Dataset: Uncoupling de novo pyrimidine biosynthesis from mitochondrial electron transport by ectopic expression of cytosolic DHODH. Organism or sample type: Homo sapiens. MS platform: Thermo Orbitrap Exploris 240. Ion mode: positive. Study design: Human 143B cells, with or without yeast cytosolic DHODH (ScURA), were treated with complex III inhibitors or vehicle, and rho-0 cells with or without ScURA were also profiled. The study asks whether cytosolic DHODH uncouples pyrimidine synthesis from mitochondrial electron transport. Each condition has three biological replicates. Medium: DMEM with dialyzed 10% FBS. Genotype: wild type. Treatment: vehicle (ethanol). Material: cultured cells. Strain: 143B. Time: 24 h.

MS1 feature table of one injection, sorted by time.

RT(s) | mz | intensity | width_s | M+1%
557 | 563.923 | 2.8e5 | 14 | -
557 | 776.879 | 2.3e5 | 5 | -
557 | 621.444 | 2.0e5 | 14 | -
557 | 185.077 | 2.0e5 | 20 | -
557 | 306.181 | 1.9e5 | 108 | -
557 | 779.975 | 1.5e5 | 7 | -
557 | 580.950 | 1.3e5 | 12 | 43
557 | 741.904 | 1.3e5 | 15 | -
557 | 661.900 | 1.2e5 | 15 | -
557 | 755.230 | 1.1e5 | 6 | -
557 | 605.947 | 1.1e5 | 12 | -
557 | 553.061 | 1.1e5 | 16 | -
557 | 258.110 | 1.0e5 | 22 | -
557 | 139.018 | 9.8e4 | 17 | -
557 | 148.080 | 9.1e4 | 34 | -
557 | 850.200 | 9.0e4 | 7 | -
557 | 400.244 | 8.9e4 | 168 | -
557 | 546.999 | 8.2e4 | 11 | -
557 | 567.970 | 8.0e4 | 27 | -
557 | 824.096 | 7.7e4 | 8 | -
557 | 621.069 | 7.4e4 | 10 | -
557 | 83.060 | 7.0e4 | 89 | -
557 | 777.419 | 2.9e5 | 4 | -
557 | 715.061 | 2.0e5 | 13 | -
557 | 828.424 | 1.5e5 | 21 | -
557 | 565.918 | 1.1e5 | 13 | -
558 | 709.792 | 2.5e5 | 21 | -
558 | 572.002 | 1.3e5 | 10 | -
558 | 684.256 | 9.7e4 | 16 | -
558 | 726.928 | 8.5e4 | 17 | -
558 | 238.038 | 7.7e4 | 9 | -
559 | 643.927 | 1.3e5 | 13 | -
559 | 842.454 | 8.7e4 | 13 | -
560 | 206.654 | 1.1e5 | 13 | -
560 | 719.092 | 8.2e4 | 13 | -
560 | 545.960 | 7.6e4 | 21 | -
561 | 551.967 | 1.4e5 | 8 | -
562 | 438.843 | 2.8e5 | 4 | -
562 | 274.092 | 1.1e5 | 24 | -
562 | 430.862 | 1.0e5 | 24 | -
562 | 426.992 | 8.0e4 | 26 | -
562 | 313.176 | 7.6e4 | 228 | -
562 | 649.945 | 7.0e4 | 10 | -
563 | 206.152 | 4.0e5 | 16 | -
563 | 303.048 | 9.4e4 | 19 | -
564 | 104.107 | 4.7e5 | 24 | -
564 | 744.083 | 3.9e5 | 10 | 25
564 | 790.016 | 1.0e5 | 10 | -
565 | 768.033 | 2.3e5 | 10 | -
565 | 333.058 | 1.2e5 | 15 | -
566 | 98.984 | 2.3e5 | 8 | -
567 | 127.039 | 3.8e5 | 8 | -
567 | 205.155 | 1.1e5 | 15 | -
567 | 364.100 | 1.0e5 | 9 | -
567 | 657.235 | 7.5e4 | 22 | -
568 | 225.016 | 1.0e6 | 8 | 7
568 | 243.026 | 8.1e5 | 9 | 6
568 | 261.037 | 7.5e5 | 9 | 8
568 | 278.064 | 4.9e5 | 8 | -
568 | 521.067 | 4.2e5 | 7 | 15
568 | 207.005 | 4.0e5 | 9 | -
568 | 306.095 | 3.0e5 | 9 | -
568 | 543.049 | 2.9e5 | 7 | -
568 | 298.993 | 1.0e5 | 9 | -
568 | 565.031 | 8.1e4 | 7 | -
569 | 437.001 | 1.5e5 | 10 | -
569 | 305.001 | 1.2e5 | 10 | -
569 | 458.983 | 1.1e5 | 10 | -
570 | 442.147 | 2.6e5 | 10 | 18
570 | 402.978 | 2.3e5 | 10 | -
572 | 350.156 | 4.9e5 | 8 | 15
572 | 408.161 | 8.6e4 | 8 | -
572 | 327.080 | 3.9e5 | 8 | 10
573 | 284.053 | 5.8e5 | 9 | 11
573 | 382.030 | 3.5e5 | 9 | -
573 | 404.012 | 2.7e5 | 10 | -
573 | 659.671 | 8.5e4 | 5 | -
573 | 266.042 | 6.8e4 | 8 | -
574 | 404.026 | 4.1e5 | 13 | 11
574 | 240.925 | 1.3e5 | 29 | -
574 | 330.073 | 8.0e4 | 29 | -
574 | 238.038 | 7.5e4 | 8 | -
576 | 240.144 | 1.6e5 | 45 | -
576 | 187.000 | 1.1e5 | 8 | -
576 | 426.008 | 1.1e5 | 15 | -
576 | 208.982 | 1.1e5 | 8 | -
576 | 358.876 | 9.3e4 | 27 | -
576 | 380.858 | 8.9e4 | 25 | -
577 | 340.081 | 1.3e5 | 9 | -
577 | 236.957 | 8.7e4 | 31 | -
577 | 293.907 | 7.1e4 | 32 | -
578 | 142.948 | 2.8e5 | 25 | -
578 | 691.061 | 1.0e5 | 10 | -
578 | 213.095 | 7.2e4 | 17 | -
579 | 613.160 | 7.7e5 | 12 | 23
579 | 669.079 | 6.6e5 | 12 | 26
579 | 635.142 | 1.3e5 | 13 | -
580 | 307.083 | 1.1e5 | 17 | -
580 | 218.984 | 8.4e4 | 31 | -
581 | 767.057 | 9.2e4 | 10 | -
582 | 715.145 | 1.9e5 | 8 | -
582 | 467.997 | 1.2e5 | 9 | -
583 | 818.948 | 2.0e5 | 30 | -
583 | 621.444 | 1.7e5 | 15 | -
583 | 164.930 | 7.3e4 | 19 | -
584 | 262.907 | 2.2e5 | 20 | -
584 | 365.105 | 7.6e4 | 37 | -
585 | 220.935 | 1.4e5 | 22 | -
585 | 705.797 | 7.7e4 | 5 | -
585 | 112.087 | 7.2e4 | 274 | -
586 | 277.103 | 4.2e5 | 9 | 11
586 | 355.019 | 1.5e5 | 9 | -
586 | 259.092 | 1.2e5 | 9 | -
587 | 779.702 | 5.3e5 | 48 | -
587 | 590.090 | 2.0e5 | 9 | -
588 | 659.902 | 1.1e5 | 24 | -
588 | 744.863 | 3.9e5 | 32 | -
588 | 236.998 | 2.1e5 | 8 | -
588 | 819.349 | 1.7e5 | 8 | -
588 | 311.963 | 1.1e5 | 10 | -
588 | 375.224 | 1.0e5 | 10 | -
588 | 368.913 | 1.0e5 | 9 | -
588 | 777.573 | 8.1e4 | 7 | -
589 | 289.981 | 9.0e5 | 11 | 9
589 | 331.007 | 2.4e5 | 10 | -
589 | 819.248 | 2.2e5 | 22 | -
589 | 659.748 | 1.7e5 | 16 | -
589 | 188.116 | 1.5e5 | 13 | -
589 | 346.931 | 1.4e5 | 9 | -
589 | 659.671 | 1.2e5 | 13 | -
589 | 766.623 | 9.0e4 | 9 | -
589 | 285.069 | 8.3e4 | 8 | -
589 | 775.784 | 8.1e4 | 12 | -
589 | 256.030 | 7.1e4 | 7 | -
589 | 828.591 | 7.0e4 | 35 | -
590 | 263.087 | 5.4e5 | 9 | 9
590 | 779.793 | 4.5e5 | 26 | -
590 | 744.589 | 4.3e5 | 26 | -
590 | 215.016 | 4.3e5 | 8 | -
590 | 387.958 | 3.9e5 | 10 | -
590 | 779.975 | 2.1e5 | 18 | -
590 | 290.978 | 1.8e5 | 11 | -
590 | 466.890 | 1.7e5 | 8 | -
590 | 389.953 | 1.5e5 | 9 | -
590 | 682.624 | 8.0e4 | 23 | -
591 | 714.560 | 1.1e6 | 41 | -
591 | 779.428 | 5.2e5 | 39 | -
591 | 714.393 | 3.2e5 | 23 | -
591 | 857.471 | 2.3e5 | 30 | -
591 | 245.077 | 2.1e5 | 8 | -
591 | 857.271 | 1.6e5 | 5 | 57
591 | 444.908 | 9.8e4 | 9 | -
592 | 714.810 | 9.4e5 | 41 | -
592 | 779.337 | 3.3e5 | 23 | -
592 | 769.334 | 2.4e5 | 8 | -
592 | 333.003 | 9.7e4 | 13 | -
593 | 249.072 | 8.6e5 | 9 | 9
593 | 779.610 | 7.1e5 | 41 | -
593 | 715.061 | 3.0e5 | 42 | -
593 | 203.150 | 3.0e5 | 13 | -
593 | 857.370 | 2.4e5 | 28 | -
593 | 271.054 | 1.7e5 | 9 | -
593 | 777.341 | 1.5e5 | 12 | -
593 | 745.136 | 1.4e5 | 32 | -
593 | 835.305 | 1.2e5 | 9 | -
593 | 818.747 | 1.0e5 | 16 | -
593 | 830.508 | 8.2e4 | 5 | -
594 | 779.519 | 6.1e5 | 32 | -
594 | 779.884 | 3.0e5 | 26 | -
594 | 212.098 | 2.6e5 | 7 | -
594 | 857.571 | 2.2e5 | 12 | -
594 | 233.655 | 1.1e5 | 16 | -
594 | 882.736 | 8.8e4 | 8 | -
594 | 213.094 | 7.2e4 | 9 | -
595 | 744.954 | 3.1e5 | 26 | -
595 | 659.825 | 1.9e5 | 6 | -
595 | 818.848 | 1.3e5 | 16 | -
595 | 547.972 | 1.2e5 | 11 | -
595 | 714.309 | 1.2e5 | 13 | -
595 | 97.028 | 1.2e5 | 12 | -
595 | 819.449 | 1.1e5 | 18 | -
595 | 604.922 | 1.1e5 | 11 | -
595 | 212.102 | 9.2e4 | 10 | -
595 | 557.922 | 8.8e4 | 10 | -
595 | 846.167 | 7.3e4 | 12 | -
595 | 502.012 | 7.1e4 | 7 | -
596 | 714.894 | 7.3e5 | 45 | -
596 | 714.476 | 5.6e5 | 42 | 88
596 | 744.772 | 4.3e5 | 32 | -
596 | 528.940 | 3.6e5 | 14 | -
596 | 745.045 | 1.9e5 | 18 | -
596 | 660.940 | 1.6e5 | 13 | -
596 | 659.980 | 1.5e5 | 7 | -
596 | 523.972 | 1.4e5 | 12 | -
596 | 715.228 | 1.3e5 | 32 | -
596 | 705.557 | 8.7e4 | 14 | -
596 | 364.203 | 7.6e4 | 13 | -
596 | 620.900 | 6.8e4 | 11 | -
597 | 714.727 | 1.2e6 | 46 | -
597 | 714.643 | 1.0e6 | 46 | -
597 | 744.680 | 4.5e5 | 26 | -
597 | 819.048 | 2.7e5 | 26 | -
597 | 857.671 | 1.5e5 | 23 | -
597 | 769.425 | 1.4e5 | 19 | -
597 | 563.949 | 1.0e5 | 14 | -
597 | 682.923 | 9.9e4 | 14 | -
598 | 530.034 | 1.3e5 | 11 | -
598 | 688.056 | 1.2e5 | 10 | -
598 | 524.956 | 1.1e5 | 11 | -
598 | 294.058 | 9.4e4 | 9 | -
599 | 259.021 | 9.7e5 | 10 | 8
599 | 299.014 | 4.5e5 | 11 | -
599 | 744.407 | 2.0e5 | 13 | -
599 | 780.066 | 1.2e5 | 48 | -
599 | 322.090 | 9.2e4 | 7 | -
599 | 522.933 | 7.6e4 | 11 | -
600 | 775.426 | 3.2e5 | 38 | -
600 | 744.498 | 3.1e5 | 24 | -
600 | 277.032 | 2.9e5 | 10 | -
600 | 819.148 | 1.8e5 | 34 | -
600 | 834.843 | 1.8e5 | 5 | -
600 | 212.090 | 1.2e5 | 23 | -
600 | 213.095 | 9.7e4 | 9 | -
600 | 306.075 | 9.1e4 | 72 | -
600 | 659.594 | 8.8e4 | 34 | -
601 | 137.983 | 9.3e4 | 7 | -
602 | 142.939 | 2.5e5 | 11 | -
602 | 857.171 | 1.7e5 | 6 | -
602 | 262.888 | 1.5e5 | 8 | -
602 | 418.963 | 7.6e4 | 9 | -
603 | 164.128 | 8.8e4 | 39 | -
603 | 678.561 | 8.5e4 | 15 | -
603 | 444.032 | 8.5e5 | 16 | 10
603 | 466.014 | 1.8e5 | 12 | -
603 | 775.211 | 1.7e5 | 15 | -
603 | 841.450 | 8.4e4 | 32 | -
604 | 835.075 | 1.5e5 | 27 | -
604 | 310.009 | 1.1e5 | 9 | -
604 | 314.964 | 7.9e4 | 6 | -
605 | 262.897 | 7.6e4 | 8 | -
606 | 775.713 | 1.5e5 | 16 | -
606 | 775.139 | 1.1e5 | 6 | -
607 | 243.026 | 3.1e5 | 11 | -
607 | 723.998 | 1.6e5 | 17 | -
607 | 704.888 | 1.1e5 | 35 | -
607 | 678.498 | 8.1e4 | 17 | -
608 | 362.985 | 4.2e5 | 17 | -
608 | 705.390 | 2.0e5 | 22 | -
608 | 745.045 | 1.9e5 | 6 | -
608 | 768.969 | 1.6e5 | 6 | -
608 | 225.016 | 1.4e5 | 12 | -
608 | 213.095 | 7.2e4 | 6 | -
609 | 775.498 | 2.7e5 | 18 | -
609 | 723.932 | 2.5e5 | 10 | -
610 | 775.283 | 2.5e5 | 27 | -
610 | 705.307 | 2.4e5 | 29 | -
610 | 779.246 | 1.6e5 | 47 | -
610 | 384.967 | 1.1e5 | 17 | -
610 | 628.067 | 1.0e5 | 12 | -
610 | 845.866 | 7.7e4 | 23 | -
610 | 835.383 | 7.0e4 | 21 | -
611 | 606.085 | 4.4e5 | 10 | 21
611 | 775.641 | 2.1e5 | 16 | -
611 | 776.878 | 8.0e4 | 11 | -
612 | 505.974 | 8.7e5 | 11 | 11
612 | 341.003 | 4.8e5 | 18 | -
612 | 723.798 | 2.4e5 | 29 | -
612 | 527.956 | 2.1e5 | 10 | -
612 | 505.962 | 1.9e5 | 11 | -
612 | 240.144 | 1.6e5 | 39 | -
612 | 659.956 | 1.0e5 | 11 | -
612 | 845.084 | 7.7e4 | 9 | -
612 | 112.050 | 7.5e4 | 13 | -
612 | 603.938 | 7.2e4 | 10 | -
613 | 185.128 | 5.6e5 | 14 | 21
613 | 769.243 | 2.0e5 | 37 | -
613 | 681.939 | 6.9e4 | 12 | -
614 | 705.223 | 3.1e5 | 31 | -
614 | 775.784 | 1.1e5 | 24 | -
614 | 724.132 | 9.2e4 | 24 | -
615 | 769.152 | 2.8e5 | 14 | -
615 | 704.973 | 1.5e5 | 11 | 108
615 | 179.128 | 9.4e4 | 19 | -
616 | 723.598 | 1.5e5 | 28 | -
616 | 788.879 | 1.4e5 | 11 | -
617 | 189.160 | 5.7e5 | 11 | -
617 | 775.355 | 2.3e5 | 31 | -
617 | 788.946 | 1.3e5 | 7 | -
617 | 678.623 | 8.3e4 | 9 | -
618 | 834.920 | 1.8e5 | 16 | -
618 | 218.984 | 1.0e5 | 32 | -
618 | 371.014 | 7.7e4 | 8 | -
618 | 846.167 | 7.5e4 | 8 | -
619 | 723.731 | 2.8e5 | 32 | -
619 | 357.250 | 2.0e5 | 15 | -
619 | 156.981 | 7.2e4 | 170 | -
619 | 834.766 | 1.4e5 | 20 | -
619 | 739.762 | 1.1e5 | 17 | -
620 | 723.865 | 2.4e5 | 29 | -
620 | 306.093 | 9.1e4 | 9 | -
620 | 834.688 | 7.9e4 | 14 | -
621 | 835.382 | 1.1e5 | 23 | -
621 | 705.557 | 7.3e4 | 6 | -
622 | 434.985 | 2.5e5 | 9 | -
622 | 835.151 | 1.6e5 | 32 | -
622 | 857.771 | 9.6e4 | 12 | -
622 | 382.866 | 7.8e4 | 13 | -
622 | 833.352 | 7.3e4 | 14 | -
622 | 374.917 | 7.3e4 | 17 | -
622 | 446.084 | 7.1e4 | 7 | -
623 | 424.102 | 2.0e5 | 10 | -
623 | 456.967 | 1.1e5 | 9 | -
623 | 213.639 | 9.7e4 | 10 | -
623 | 365.106 | 7.5e4 | 34 | -
624 | 243.158 | 3.1e5 | 14 | 26
624 | 705.056 | 2.8e5 | 22 | -
624 | 724.065 | 1.4e5 | 12 | -
624 | 659.671 | 1.2e5 | 3 | -
624 | 897.146 | 8.8e4 | 18 | -
625 | 142.948 | 4.3e5 | 21 | -
625 | 262.907 | 3.7e5 | 17 | -
625 | 705.140 | 3.0e5 | 39 | -
625 | 723.664 | 1.8e5 | 44 | -
625 | 704.972 | 1.8e5 | 6 | -
625 | 240.925 | 1.7e5 | 7 | -
625 | 715.227 | 7.9e4 | 16 | -
625 | 380.858 | 7.9e4 | 10 | -
625 | 739.448 | 7.7e4 | 9 | -
625 | 338.886 | 7.4e4 | 12 | -
626 | 234.077 | 3.3e5 | 34 | -
626 | 220.935 | 2.8e5 | 21 | -
626 | 678.686 | 1.1e5 | 11 | -
626 | 340.894 | 1.0e5 | 17 | -
627 | 236.957 | 1.1e5 | 31 | -
627 | 845.227 | 9.8e4 | 33 | -
627 | 318.912 | 9.3e4 | 15 | -
627 | 882.807 | 7.2e4 | 6 | -
628 | 164.930 | 1.7e5 | 20 | -
628 | 769.060 | 1.6e5 | 6 | -
628 | 618.074 | 7.0e4 | 5 | -
629 | 146.165 | 1.2e5 | 17 | -
629 | 352.935 | 7.6e4 | 33 | -
630 | 705.557 | 9.8e4 | 5 | -
632 | 769.607 | 7.0e4 | 14 | -
633 | 833.137 | 1.3e5 | 9 | -
633 | 835.228 | 1.2e5 | 16 | -
633 | 739.887 | 1.1e5 | 7 | -
633 | 344.185 | 7.3e4 | 18 | -
633 | 881.216 | 7.3e4 | 13 | -
633 | 213.094 | 7.0e4 | 12 | -
634 | 739.699 | 1.4e5 | 6 | -
634 | 845.441 | 1.0e5 | 14 | -
634 | 155.079 | 8.2e4 | 17 | -
634 | 777.729 | 7.5e4 | 24 | -
635 | 834.997 | 1.8e5 | 13 | -
635 | 857.370 | 1.3e5 | 6 | -
635 | 115.087 | 5.4e5 | 17 | -
635 | 625.006 | 3.0e5 | 16 | 16
635 | 789.012 | 1.6e5 | 13 | -
635 | 70.065 | 1.6e5 | 23 | -
635 | 598.939 | 8.4e4 | 15 | -
635 | 882.520 | 8.2e4 | 14 | -
635 | 643.943 | 7.3e4 | 18 | -
636 | 563.978 | 2.9e5 | 14 | 26
636 | 845.083 | 1.9e5 | 6 | -
636 | 735.114 | 1.1e5 | 11 | -
636 | 626.100 | 1.1e5 | 13 | -
636 | 739.511 | 9.6e4 | 16 | -
636 | 137.067 | 8.8e4 | 30 | -
636 | 620.944 | 8.2e4 | 12 | -
636 | 857.673 | 7.1e4 | 9 | -
636 | 144.102 | 6.9e4 | 14 | -
637 | 603.024 | 1.1e6 | 14 | 18
637 | 581.042 | 6.2e5 | 11 | 16
637 | 422.036 | 5.3e5 | 11 | 11
637 | 713.132 | 3.1e5 | 10 | 23
637 | 656.088 | 2.0e5 | 11 | -
637 | 66.452 | 1.9e5 | 11 | -
637 | 596.945 | 1.9e5 | 13 | -
637 | 723.932 | 1.7e5 | 12 | -
637 | 845.966 | 1.1e5 | 15 | -
637 | 621.942 | 8.9e4 | 15 | -
637 | 213.095 | 8.4e4 | 20 | -
637 | 724.066 | 7.5e4 | 18 | -
637 | 768.879 | 6.9e4 | 26 | -
638 | 561.944 | 1.5e5 | 14 | -
638 | 739.574 | 1.4e5 | 25 | -
638 | 757.005 | 1.3e5 | 14 | -
638 | 845.298 | 1.0e5 | 18 | -
638 | 212.102 | 8.7e4 | 18 | -
638 | 562.994 | 8.0e4 | 15 | -
639 | 161.128 | 5.4e5 | 13 | -
639 | 240.144 | 1.4e5 | 7 | -
639 | 597.942 | 1.3e5 | 15 | -
639 | 699.962 | 1.3e5 | 17 | -
639 | 545.968 | 1.1e5 | 15 | -
639 | 845.369 | 8.8e4 | 25 | -
639 | 569.056 | 7.1e4 | 15 | -
640 | 545.980 | 8.3e5 | 18 | 10
640 | 567.962 | 2.2e5 | 20 | -
